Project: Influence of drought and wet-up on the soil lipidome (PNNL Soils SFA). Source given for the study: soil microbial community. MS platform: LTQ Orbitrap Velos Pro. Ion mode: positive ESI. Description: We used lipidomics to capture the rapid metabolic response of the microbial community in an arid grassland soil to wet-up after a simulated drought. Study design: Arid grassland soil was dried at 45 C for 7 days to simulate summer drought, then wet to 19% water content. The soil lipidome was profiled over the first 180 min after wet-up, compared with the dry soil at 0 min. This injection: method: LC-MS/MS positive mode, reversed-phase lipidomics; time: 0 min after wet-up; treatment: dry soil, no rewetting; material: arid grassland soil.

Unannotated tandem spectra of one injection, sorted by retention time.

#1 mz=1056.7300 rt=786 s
827.085;10.8
677.527;11.1
661.384;19.4
650.428;10.5
643.380;90.3
630.444;20.2
625.366;54.4
616.381;11.2
615.381;17.4
578.450;32.0
550.458;90.4
532.446;20.9
530.293;28.3
526.301;15.8
516.314;12.8
512.285;13.8
483.376;15.2
465.367;100.0
415.266;14.6
396.346;24.9
383.228;25.0
368.351;36.4
365.218;11.9
348.192;10.5
330.181;12.9
314.208;17.8
300.193;17.8
296.197;40.3
282.178;11.3
279.170;18.6
215.139;27.1
201.123;18.9
197.128;12.5
187.144;24.7
169.132;11.2
132.101;31.9

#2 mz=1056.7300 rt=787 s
1039.816;2.4
1038.772;36.3
1024.664;1.1
1020.906;2.0
1012.448;1.3
891.769;3.6
873.535;1.1
695.707;1.1
679.417;2.3
675.511;4.3
662.098;2.1
661.416;100.0
657.540;1.4
643.421;39.5
625.397;3.7
592.494;5.0

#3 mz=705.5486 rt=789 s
688.589;1.2
687.565;26.1
686.600;7.4
677.624;4.2
669.595;3.3
668.680;1.1
659.686;1.2
647.480;1.2
637.432;1.5
593.119;2.9
592.449;100.0
591.005;1.6
574.502;13.3
573.577;1.0
564.521;2.8
563.560;1.1
479.360;2.6
461.386;8.4
433.450;1.0
358.255;8.3
245.114;12.7
227.100;2.6
199.222;1.3

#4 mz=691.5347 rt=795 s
674.576;1.7
673.593;18.8
672.748;7.5
663.620;3.9
656.302;2.7
655.608;2.2
635.411;1.1
633.422;1.3
623.499;1.2
593.368;1.0
592.467;100.0
578.522;8.0
574.489;14.6
564.525;1.7
560.492;1.7
493.365;2.0
475.376;8.9
461.436;1.2
438.432;1.2
344.327;1.1
330.223;6.0
231.128;1.2
217.111;7.7
213.094;2.1
185.159;1.2

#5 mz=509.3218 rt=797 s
495.335;5.6
494.299;8.8
492.316;14.1
491.435;100.0
490.586;24.0
477.498;4.8
474.479;4.3
473.344;13.3
453.287;13.7
449.426;5.2
441.334;8.9
425.297;9.9
305.215;6.0
268.976;4.8

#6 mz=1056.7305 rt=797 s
1039.667;6.2
1038.787;46.7
1038.108;2.3
1028.799;1.3
1025.975;1.4
1024.932;2.5
1021.920;2.1
1020.794;3.6
1012.701;2.0
1011.584;1.0
996.865;1.8
988.522;2.4
987.620;1.2
972.937;1.3
957.825;1.0
891.753;4.5
873.660;1.8
778.444;1.5
776.145;1.3
717.741;1.1
695.431;1.0
679.437;3.0
677.650;1.1
675.504;3.3
662.316;1.9
661.417;100.0
657.491;1.3
647.392;3.4
644.527;1.4
643.436;38.7
629.478;1.3
625.405;3.3
592.409;6.5
479.162;1.3

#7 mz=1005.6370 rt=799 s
988.599;2.1
987.713;20.4
986.933;4.7
977.717;14.5
973.664;1.2
969.842;2.4
960.657;2.0
893.350;2.8
892.534;100.0
874.562;11.5
858.601;1.7
779.508;15.0
761.474;11.3
727.561;1.1
632.384;6.3
614.452;7.5
584.371;1.1
583.376;1.5
582.380;2.6
555.362;32.1
554.700;2.6
537.340;2.3
469.423;2.1
451.386;3.3
424.164;5.6
311.063;3.6
283.069;1.9
245.037;1.5

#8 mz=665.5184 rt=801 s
648.669;4.3
647.635;64.2
646.798;16.6
637.580;5.2
633.615;1.8
629.571;8.6
628.662;1.6
621.553;1.7
620.598;2.1
619.567;2.6
611.607;1.3
609.436;9.9
608.529;2.9
607.537;2.8
605.580;3.0
597.504;4.9
581.410;2.3
580.525;13.5
579.507;1.9
566.432;36.0
563.507;1.6
562.523;2.8
553.409;1.7
552.454;100.0
551.052;2.3
548.416;6.7
534.455;15.7
525.435;1.4
467.429;3.1
449.404;16.1
421.484;2.4
401.378;12.2
384.350;6.2
330.242;12.2
217.127;12.5
199.178;2.5

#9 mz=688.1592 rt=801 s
671.813;3.1
670.599;67.6
669.621;100.0
660.695;2.7
659.567;3.9
656.586;2.2
655.507;3.0
653.951;2.9
653.148;90.1
651.675;16.7
644.674;1.4
643.578;1.7
642.591;2.7
641.693;2.4
637.205;5.2
633.659;2.2
631.497;1.9
629.572;2.1
628.554;1.5
627.645;1.7
620.436;1.5
619.520;2.8
579.198;3.2
574.591;1.9
557.553;1.8
556.524;3.0
547.456;2.7
505.133;16.5
489.109;3.0
431.309;1.6
425.366;1.8
423.363;1.8
409.309;1.7
371.105;4.2
357.037;2.1
355.149;1.4

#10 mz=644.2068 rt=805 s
635.463;1.0
626.493;26.3
625.560;12.8
616.469;1.1
609.049;19.0
607.493;1.2
595.937;1.1
595.010;100.0
593.443;2.4
592.793;2.2
578.995;6.2
564.556;7.5
447.135;20.5
446.224;5.4
444.942;4.8
431.126;1.8
378.288;1.1
373.102;27.4
372.204;11.1
371.028;17.4
357.012;23.1
356.002;7.8
355.003;10.8
225.003;4.5
224.021;2.1
222.976;7.6
208.935;1.3
206.972;1.2

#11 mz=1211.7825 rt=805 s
1194.892;1.1
1193.791;16.7
1179.745;2.5
1175.778;1.6
1167.890;1.1
1123.886;1.1
1084.465;2.5
1083.625;100.0
1055.804;1.9
937.387;1.6
936.585;68.8
826.486;39.1
823.508;25.8
713.443;21.5
676.662;6.7
676.002;3.2
536.336;13.7
499.420;1.0
325.186;1.0
276.113;2.1

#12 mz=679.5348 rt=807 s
661.543;7.2
660.607;1.2
651.573;4.9
580.519;100.0
579.862;11.2
566.497;3.6
562.501;14.8
552.461;3.0
467.342;2.3
449.395;8.9
344.245;9.2
231.143;12.0
227.120;3.1
199.106;1.4

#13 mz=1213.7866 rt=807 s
1196.833;4.9
1195.866;44.9
1181.931;4.0
1181.183;3.0
1177.823;10.5
1170.003;3.5
1160.707;2.7
1155.917;2.6
1137.847;3.0
1128.021;2.6
1123.661;2.8
1086.354;2.8
1085.746;100.0
1084.862;14.8
1083.928;2.7
1057.772;4.6
939.363;4.8
938.683;63.6
937.784;34.4
936.769;9.5
935.692;4.4
828.639;19.1
827.621;25.6
826.521;7.0
825.689;14.2
824.744;9.7
823.955;4.8
811.967;3.5
771.617;3.1
715.492;9.8
714.596;16.0
713.558;5.4
678.571;6.0
677.698;10.2
537.474;4.3
536.550;6.8

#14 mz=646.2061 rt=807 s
629.553;3.8
628.547;67.7
627.515;34.6
614.709;3.2
611.334;12.8
610.487;7.0
604.690;10.2
603.593;6.6
597.045;100.0
595.760;2.4
586.709;2.6
581.092;6.3
578.360;2.5
449.072;10.5
448.119;7.6
447.117;11.7
445.832;4.4
394.450;3.8
382.427;2.6
381.385;10.8
376.120;2.6
375.141;16.3
374.033;10.0
373.088;25.2
372.231;6.3
371.071;3.7
364.363;4.0
363.416;3.6
359.056;9.1
358.062;8.7
357.128;16.0
356.315;2.9
355.184;4.3
224.995;5.4
224.082;2.6
223.045;4.9

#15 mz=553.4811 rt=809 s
536.447;24.6
535.443;100.0
517.428;1.7
497.207;1.9
485.337;4.8
479.459;1.3
461.437;47.7
443.433;8.0
427.293;1.4
349.267;1.3
333.364;1.1
281.196;1.1

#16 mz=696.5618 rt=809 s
680.344;100.0
678.602;13.1
660.592;18.0
657.891;2.1
640.313;80.5
639.308;7.1
624.282;36.3
623.282;5.3
612.282;40.7
611.276;5.0
580.586;1.9
556.218;19.9
555.215;5.2
437.498;1.6
384.831;1.8
300.291;4.9
296.255;2.5
291.259;1.9
282.277;6.4
280.260;2.7
278.247;5.2
262.252;12.7
261.220;4.6
260.235;2.4
252.095;2.3
185.077;2.5
184.073;28.3
149.132;3.6
123.116;3.2
119.085;2.4
115.064;1.8
114.094;1.8
109.101;3.6
107.085;2.2
106.032;1.7
95.085;4.0

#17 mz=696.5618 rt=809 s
681.448;2.0
680.453;13.4
679.671;11.0
678.657;100.0
677.846;9.9
668.574;1.0
664.627;2.0
661.629;2.3
660.605;11.2
650.757;1.0
642.578;1.3
641.443;3.6
640.382;19.2
639.398;2.1
638.605;1.9
637.807;1.3
636.581;1.1
628.202;2.3
613.337;1.9
612.402;8.1
611.384;1.6
594.610;2.0
516.484;2.2
426.338;1.0

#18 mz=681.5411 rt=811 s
663.627;3.7
663.460;2.0
645.628;72.1
582.475;4.2
581.475;1.5
577.529;6.5
564.466;3.0
469.389;8.4
468.387;7.0
451.379;100.0
450.376;90.9
449.373;33.1
423.385;48.4
422.381;50.4
421.378;20.1
421.277;2.8
403.149;61.7
393.293;1.7
385.340;1.9
384.329;1.8
381.383;15.4
364.356;4.0
356.309;1.5
355.298;2.0
322.310;2.5
322.208;1.9
232.173;3.4
231.170;6.5
228.177;4.1
227.175;4.0
200.185;2.4
199.180;6.6
186.170;2.0
185.165;3.5
135.116;2.3
100.112;2.8

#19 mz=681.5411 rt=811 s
681.536;23.6
664.417;2.9
663.598;49.5
662.577;9.6
653.601;5.8
649.519;1.6
645.611;10.2
625.390;1.5
593.637;2.0
582.501;100.0
581.577;37.1
580.633;8.4
577.565;2.1
568.488;25.3
567.535;10.3
566.568;1.9
564.520;16.5
563.508;11.8
562.621;2.7
554.516;2.4
550.487;5.7
549.525;3.6
548.606;1.7
534.376;2.4
469.432;1.9
468.516;1.4
451.407;6.7
450.418;11.1
449.404;3.6
422.433;1.8
403.143;8.8
346.328;1.5
345.291;2.5
344.316;2.1
232.104;2.5
231.113;3.6

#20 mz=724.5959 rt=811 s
707.517;1.9
706.573;19.6
705.576;7.5
689.519;1.4
688.619;2.6
682.658;1.7
681.596;1.5
680.280;3.1
679.509;100.0
677.654;6.2
676.663;8.5
638.619;1.4
637.645;1.1
620.626;3.2
619.633;2.3
344.288;1.1
231.079;3.9

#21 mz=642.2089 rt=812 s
548.716;4.0
526.012;3.6
463.256;4.1
429.086;7.7
371.099;7.6
365.245;3.7
359.027;8.2
355.069;100.0
341.017;18.2
301.989;3.8
299.062;7.7
285.008;10.7
281.051;23.0
277.907;4.2
266.998;18.2
237.078;42.3
223.064;15.7
221.086;6.1
213.155;3.8
169.029;4.5
101.900;3.5
95.100;4.0

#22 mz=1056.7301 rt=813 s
1039.612;2.6
1038.783;30.9
1020.715;2.5
909.766;1.0
891.735;3.7
873.766;2.7
856.644;1.1
679.501;3.0
662.468;1.8
661.443;100.0
643.434;40.3
625.386;3.4
592.510;5.8
512.428;1.1
496.399;1.0

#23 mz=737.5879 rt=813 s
720.614;8.1
719.635;100.0
718.653;30.0
709.187;1.4
705.597;3.1
702.693;2.0
701.636;13.5
700.790;3.1
695.689;1.3
693.752;1.6
692.641;3.4
691.651;3.0
683.635;2.2
681.576;2.9
679.616;18.8
678.864;2.6
677.702;2.3
669.470;3.6
668.611;1.7
661.677;1.4
653.425;1.4
649.524;1.8
637.787;1.5
635.625;1.8
624.546;1.8
613.436;1.4
606.548;1.4
539.511;2.4
481.441;1.6
453.340;1.3
443.367;1.5
423.429;1.4
411.479;2.4
409.367;1.8
385.461;1.4
231.173;1.4

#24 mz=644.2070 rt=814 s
627.628;1.9
626.505;42.3
625.486;15.5
616.441;3.4
614.450;1.1
609.229;12.6
608.471;3.8
607.519;1.1
598.392;1.4
595.699;1.8
595.042;100.0
593.246;1.7
586.318;1.7
584.522;1.3
581.641;1.6
579.168;2.6
564.805;1.2
546.491;1.1
531.351;1.5
520.334;1.1
514.356;1.4
447.229;19.5
446.182;5.2
445.099;6.6
374.277;1.0
373.037;27.4
372.008;8.0
371.057;16.9
357.021;17.1
356.058;4.8
355.007;12.8
225.050;2.7
223.031;4.8
208.974;1.1

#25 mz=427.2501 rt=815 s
427.250;100.0
409.345;0.6
363.146;0.5
347.152;2.9
345.167;1.4
345.140;1.5
329.141;5.2
295.084;1.0
281.069;1.8
279.089;5.4
279.053;2.7
277.074;3.1
265.074;8.3
263.058;12.8
261.079;9.9
247.063;25.6
229.001;1.0
213.006;1.4
210.991;4.5
197.011;3.9
196.975;1.4
194.996;15.4
192.980;1.1
180.980;3.6
179.001;20.9
164.985;3.7

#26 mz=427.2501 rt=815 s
427.247;12.4
411.218;3.1
410.413;1.4
409.289;26.6
391.330;3.2
383.304;1.1
381.360;1.9
371.220;3.0
363.141;1.8
361.028;1.2
347.115;10.5
345.013;10.7
343.161;3.6
329.012;100.0
327.310;1.2
289.159;1.1
278.998;11.0
276.983;10.6
271.216;2.4
269.155;1.2
265.034;6.2
262.939;16.7
260.958;97.7
246.970;86.1
223.034;2.4
210.964;1.9
196.936;1.2
194.899;13.3
192.894;2.7
180.893;2.4
178.927;54.1
164.915;7.4

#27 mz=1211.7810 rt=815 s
1194.981;2.1
1193.842;74.2
1183.833;4.4
1179.938;9.6
1175.848;9.9
1169.761;3.0
1167.874;2.2
1166.231;2.3
1154.142;2.7
1151.888;2.1
1143.731;2.2
1135.840;2.6
1098.333;2.5
1089.997;2.9
1083.711;100.0
1082.737;5.7
1050.105;2.7
957.781;3.3
944.028;3.6
937.854;2.2
936.676;82.6
933.584;6.1
919.048;2.5
826.555;37.4
823.671;11.9
823.055;5.4
714.131;3.1
713.418;15.8
712.712;2.5
698.485;4.9
676.546;13.0
658.606;3.7
657.443;2.4
640.355;2.2
536.338;6.8
518.547;2.2

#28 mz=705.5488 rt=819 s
688.480;3.3
687.533;40.7
686.570;9.4
677.596;5.6
669.580;5.7
668.484;1.3
659.595;2.4
647.520;1.1
645.585;1.4
637.396;2.4
621.392;1.2
607.224;1.2
606.442;64.8
604.977;1.2
592.520;100.0
591.898;11.5
588.543;8.8
587.760;1.1
578.584;1.2
574.434;20.9
565.516;1.4
564.539;3.5
493.456;1.9
479.361;2.7
475.385;7.1
461.339;13.2
433.478;1.5
427.322;1.5
411.383;1.2
358.260;14.0
344.228;5.3
245.133;18.6
231.111;7.3
227.106;5.5
199.096;2.6
164.028;2.4

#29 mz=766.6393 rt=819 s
757.631;1.4
749.635;25.8
748.697;100.0
747.764;19.6
738.731;3.5
734.720;3.8
731.651;7.5
730.636;9.6
729.685;1.7
722.702;1.4
721.688;3.2
720.646;2.4
713.721;1.4
712.680;1.3
710.681;2.1
709.561;1.5
708.785;12.1
708.180;3.8
706.748;2.8
705.653;1.6
704.675;1.6
702.700;1.6
698.625;1.3
696.908;1.5
692.698;1.4
690.780;3.2
685.734;1.4
680.516;2.0
679.569;47.0
668.743;1.5
604.583;1.5
470.434;2.2
395.441;1.7
380.359;1.8
344.283;1.4
231.146;1.9

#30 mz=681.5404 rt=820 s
645.627;43.0
468.391;3.0
465.392;3.2
451.379;93.1
450.376;68.2
449.372;26.4
436.993;3.0
436.397;4.6
423.384;100.0
422.380;87.2
421.378;41.8
421.272;3.2
403.147;10.8
381.383;42.9
364.358;12.4
355.302;4.3
338.294;3.1
337.292;3.5
336.289;3.9
322.211;5.0
308.198;3.3
300.227;2.7
270.793;2.9
232.174;9.1
231.169;12.6
228.178;3.0
214.163;3.3
213.160;4.4
209.130;2.8
199.181;3.6
186.168;8.6
185.164;14.4
162.134;2.8
132.101;4.1
109.102;3.2
100.112;5.3
